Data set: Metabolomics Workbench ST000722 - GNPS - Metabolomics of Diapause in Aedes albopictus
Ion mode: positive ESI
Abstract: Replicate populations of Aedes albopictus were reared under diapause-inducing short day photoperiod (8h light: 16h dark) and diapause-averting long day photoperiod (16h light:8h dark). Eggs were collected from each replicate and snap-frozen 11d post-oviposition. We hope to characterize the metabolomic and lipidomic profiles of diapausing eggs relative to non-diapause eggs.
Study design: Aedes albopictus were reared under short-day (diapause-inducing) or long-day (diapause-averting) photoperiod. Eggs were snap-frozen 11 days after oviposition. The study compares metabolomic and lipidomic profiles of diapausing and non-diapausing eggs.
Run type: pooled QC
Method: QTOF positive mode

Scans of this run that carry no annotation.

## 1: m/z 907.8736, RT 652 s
|m/z|intensità|
|---|---|
|59.0630|586|
|548.4732|61|
|549.4783|96|
|550.4830|66|
|575.5037|52|
|576.5048|208|
|577.5099|390|
|578.5118|309|
|603.5354|72|
|604.5323|319|
|605.5425|641|
|606.5495|960|
|607.5576|999|
|608.5601|877|
|609.5724|127|
|610.5756|76|
|632.5746|60|
|633.5755|170|
|634.5828|327|
|635.5887|415|
|636.5920|391|
|890.8157|113|
|904.9469|112|

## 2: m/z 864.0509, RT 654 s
|m/z|intensità|
|---|---|
|563.5409|408|
|564.5405|858|
|565.5465|29|
|566.5537|76|
|575.5084|126|
|576.5052|262|
|577.5042|21|
|578.5264|43|
|589.5495|28|
|590.5620|102|
|591.5678|382|
|592.5743|999|
|846.7957|228|

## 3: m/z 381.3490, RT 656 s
|m/z|intensità|
|---|---|
|60.0831|32|
|102.1279|999|
|103.1309|426|
|145.0999|33|
|149.0237|22|
|159.1159|36|
|381.3511|316|

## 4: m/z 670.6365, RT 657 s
|m/z|intensità|
|---|---|
|161.1315|21|
|369.3522|368|
|370.3552|999|
|371.3594|729|
|670.6406|539|

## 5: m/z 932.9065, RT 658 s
|m/z|intensità|
|---|---|
|547.4730|47|
|575.5037|237|
|577.5192|39|
|603.5359|521|
|605.5522|42|
|631.5639|80|
|632.5694|23|
|633.5833|999|
|634.5854|22|
|635.5949|60|
|659.5961|82|
|661.6133|281|
|915.8369|51|

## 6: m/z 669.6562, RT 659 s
|m/z|intensità|
|---|---|
|147.1164|20|
|161.1318|22|
|369.3520|699|
|370.3557|999|

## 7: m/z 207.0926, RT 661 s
|m/z|intensità|
|---|---|
|67.0554|65|
|119.0895|172|
|121.9767|73|
|124.9405|411|
|129.9550|45|
|151.0255|436|
|165.9651|999|
|171.9659|155|
|188.9930|108|

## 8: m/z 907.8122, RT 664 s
|m/z|intensità|
|---|---|
|549.4874|200|
|550.4899|307|
|577.5186|436|
|578.5219|722|
|605.5500|344|
|606.5533|676|
|607.5655|349|
|608.5689|659|
|633.5798|462|
|634.5851|999|
|635.5965|166|
|636.6002|362|
|662.6132|35|
|664.6332|22|
|890.8189|31|
|904.9568|33|

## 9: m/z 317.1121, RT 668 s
|m/z|intensità|
|---|---|
|88.1124|55|
|102.1292|74|
|132.0625|50|
|256.9583|211|
|256.9715|35|
|275.1485|24|
|317.1136|999|

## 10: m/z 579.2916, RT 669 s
|m/z|intensità|
|---|---|
|301.1406|999|
|579.2944|190|

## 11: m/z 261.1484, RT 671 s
|m/z|intensità|
|---|---|
|88.1166|57|
|98.9769|999|
|142.0339|145|
|158.9981|460|
|159.0322|230|
|160.0394|154|
|160.9809|77|
|201.0382|431|
|201.0662|431|

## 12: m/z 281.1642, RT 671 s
|m/z|intensità|
|---|---|
|65.0396|24|
|121.0291|40|
|122.0309|37|
|123.0335|57|
|149.0228|589|
|150.0260|810|
|151.0278|999|
|205.0856|33|
|206.0880|107|
|207.0925|210|
|281.1661|300|

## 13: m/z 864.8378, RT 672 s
|m/z|intensità|
|---|---|
|547.4653|26|
|549.4827|77|
|551.4984|35|
|563.5444|233|
|564.5075|23|
|565.5539|999|
|573.4814|45|
|577.5145|290|
|577.5392|148|
|591.4616|31|
|591.5047|62|
|591.5660|637|
|593.5157|52|
|593.5884|476|
|605.5280|23|
|829.7134|41|
|847.8065|137|
|847.8318|41|

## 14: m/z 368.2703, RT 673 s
|m/z|intensità|
|---|---|
|88.1125|999|
|89.1152|445|
|90.1178|59|
|199.9682|59|
|323.3027|22|
|323.3208|46|
|351.2168|21|
|351.2460|41|

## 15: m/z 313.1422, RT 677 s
|m/z|intensità|
|---|---|
|57.0704|22|
|65.0429|29|
|91.0554|810|
|121.0301|20|
|149.0231|999|
|205.0867|301|
|239.0711|88|
|269.0266|36|
|281.2495|76|
|313.1450|448|

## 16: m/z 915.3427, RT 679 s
|m/z|intensità|
|---|---|
|609.8693|25|
|610.8713|301|
|611.8815|290|
|612.8871|170|
|613.8835|75|
|614.8943|7|
|857.7603|9|
|912.4614|9|
|915.3318|999|

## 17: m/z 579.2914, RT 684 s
|m/z|intensità|
|---|---|
|301.1407|999|
|579.2920|196|

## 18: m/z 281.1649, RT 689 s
|m/z|intensità|
|---|---|
|121.0281|30|
|122.0322|44|
|123.0323|32|
|149.0226|585|
|150.0260|804|
|151.0280|999|
|205.0861|59|
|206.0865|68|
|207.0922|213|
|281.1633|267|

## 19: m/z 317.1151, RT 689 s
|m/z|intensità|
|---|---|
|88.1155|29|
|282.2650|35|
|300.2305|54|
|317.1126|999|

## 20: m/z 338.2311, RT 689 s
|m/z|intensità|
|---|---|
|59.0630|999|
|59.9429|27|
|60.0665|194|
|60.0842|297|
|88.1088|100|
|97.0670|63|
|102.1297|26|
|149.0189|137|
|205.0799|43|
|256.2656|226|
|296.2927|59|
|321.2613|46|
|321.3131|31|

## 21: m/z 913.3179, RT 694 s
|m/z|intensità|
|---|---|
|607.8638|14|
|608.8599|161|
|609.8669|197|
|610.8722|177|
|611.8799|112|
|612.8686|14|
|612.8935|43|
|613.8913|30|
|614.8927|6|
|827.7043|11|
|828.7029|27|
|853.7385|8|
|855.7355|9|
|855.7659|21|
|869.7137|6|
|913.3201|999|

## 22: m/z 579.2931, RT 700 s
|m/z|intensità|
|---|---|
|301.1408|999|
|579.2908|199|

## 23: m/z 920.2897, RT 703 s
|m/z|intensità|
|---|---|
|613.8915|312|
|614.8946|894|
|615.8957|999|
|616.9102|27|
|621.6130|41|

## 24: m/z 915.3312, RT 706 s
|m/z|intensità|
|---|---|
|609.8660|24|
|610.8730|260|
|611.8788|272|
|612.8862|161|
|613.8909|57|
|614.8953|8|
|830.7290|33|
|855.7474|19|
|857.7566|8|
|915.3349|999|

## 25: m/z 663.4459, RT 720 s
|m/z|intensità|
|---|---|
|302.1423|8|
|303.1441|7|
|327.0697|8|
|383.1375|22|
|439.2048|66|
|495.2635|249|
|522.5081|7|
|548.4678|8|
|551.3301|217|
|603.2504|9|
|607.3903|323|
|663.4547|999|

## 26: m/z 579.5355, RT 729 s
|m/z|intensità|
|---|---|
|301.1411|999|
|579.5327|190|

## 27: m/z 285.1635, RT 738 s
|m/z|intensità|
|---|---|
|59.0684|23|
|88.1121|24|
|116.9569|14|
|142.0873|54|
|155.0317|156|
|165.0058|29|
|166.9781|20|
|173.0361|11|
|173.1438|26|
|180.9906|26|
|181.0122|74|
|182.0997|23|
|183.9543|15|
|184.0924|19|
|197.0476|12|
|199.0206|29|
|201.1168|14|
|224.9733|36|
|225.0364|20|
|225.0580|20|
|225.1084|41|
|226.9940|260|
|227.1746|21|
|229.1046|89|
|241.1633|13|
|243.0970|10|
|243.1400|42|
|249.1841|10|
|253.1852|21|
|266.9849|42|
|267.1936|41|
|267.2117|19|
|267.2690|11|
|268.1327|53|
|268.1673|11|
|285.1659|999|

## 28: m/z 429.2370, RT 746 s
|m/z|intensità|
|---|---|
|59.0636|11|
|88.1123|25|
|102.1273|9|
|165.0923|24|
|324.9722|15|
|341.0089|10|
|371.1632|20|
|383.3260|29|
|429.2394|999|

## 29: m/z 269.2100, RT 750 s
|m/z|intensità|
|---|---|
|69.0682|55|
|81.0726|72|
|85.0991|49|
|95.0839|52|
|104.9911|373|
|117.0673|43|
|121.1032|44|
|149.0222|49|
|150.0230|103|
|152.1044|66|
|157.0908|56|
|159.1152|45|
|164.9533|137|
|165.0914|91|
|166.9514|999|
|167.1479|46|
|168.0213|46|
|171.1163|46|
|182.0809|96|
|185.0862|85|
|186.1629|61|
|186.9939|322|
|191.1781|49|
|209.1063|51|
|210.9995|491|
|215.1803|104|
|224.9815|53|
|227.1418|54|
|233.1911|81|
|251.1563|56|
|251.2004|528|
|251.9714|536|
|252.1384|113|
|252.1726|155|
|252.2008|127|
|269.2081|918|
